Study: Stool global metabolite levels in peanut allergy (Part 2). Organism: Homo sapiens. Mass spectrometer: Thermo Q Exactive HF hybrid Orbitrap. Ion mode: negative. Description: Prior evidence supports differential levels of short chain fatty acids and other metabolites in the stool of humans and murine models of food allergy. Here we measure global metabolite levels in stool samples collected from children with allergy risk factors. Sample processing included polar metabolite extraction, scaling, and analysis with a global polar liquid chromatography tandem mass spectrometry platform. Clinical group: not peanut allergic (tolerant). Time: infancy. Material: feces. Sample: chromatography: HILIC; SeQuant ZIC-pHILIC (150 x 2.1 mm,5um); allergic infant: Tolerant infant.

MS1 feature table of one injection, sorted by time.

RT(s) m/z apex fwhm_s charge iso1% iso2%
817 295.0670 7.1e4 14 1 12 -
817 181.0138 4.6e4 17 - - -
821 222.0616 5.9e4 16 1 5 -
822 189.0512 4.7e4 13 - - -
822 353.1102 4.4e4 14 1 16 -
822 231.9412 4.0e4 18 - - -
823 117.0185 4.7e4 16 - - -
825 76.9690 4.1e4 19 - - -
826 103.0027 4.6e4 5 - - -
828 111.0192 4.3e4 23 - - -
828 89.0389 4.1e4 10 - - -
830 285.1318 2.1e5 13 1 8 3
830 206.9964 6.9e4 14 - - -
830 132.0295 5.9e4 15 - - -
830 103.0028 4.3e4 12 - - -
831 175.0355 3.5e5 11 1 4 -
831 213.0072 8.2e4 23 - - -
831 244.1664 4.7e4 24 - - -
832 89.0081 4.7e4 10 - - -
833 121.0287 1.6e5 62 - - -
835 157.1341 5.7e4 25 1 11 -
837 172.9574 1.1e5 72 - - -
837 199.9688 5.6e4 15 - - -
841 76.9689 4.0e4 7 - - -
843 122.9668 1.1e5 44 - - -
844 121.0287 1.5e5 43 - - -
844 188.9389 1.4e5 68 - - -
844 229.0351 6.6e4 25 - - -
844 98.0237 4.1e4 73 - - -
849 665.2147 4.1e4 38 - - -
851 111.0191 4.1e4 29 - - -
853 203.0558 3.5e5 12 1 5 -
853 91.0389 4.8e4 81 - - -
853 89.0383 4.7e4 8 - - -
853 96.9764 3.9e4 32 - - -
854 353.0725 8.0e4 17 1 13 -
854 225.0854 6.5e4 16 1 10 -
854 129.0550 4.6e4 22 - - -
857 89.0082 5.1e4 6 - - -
857 92.0206 5.1e4 63 - - -
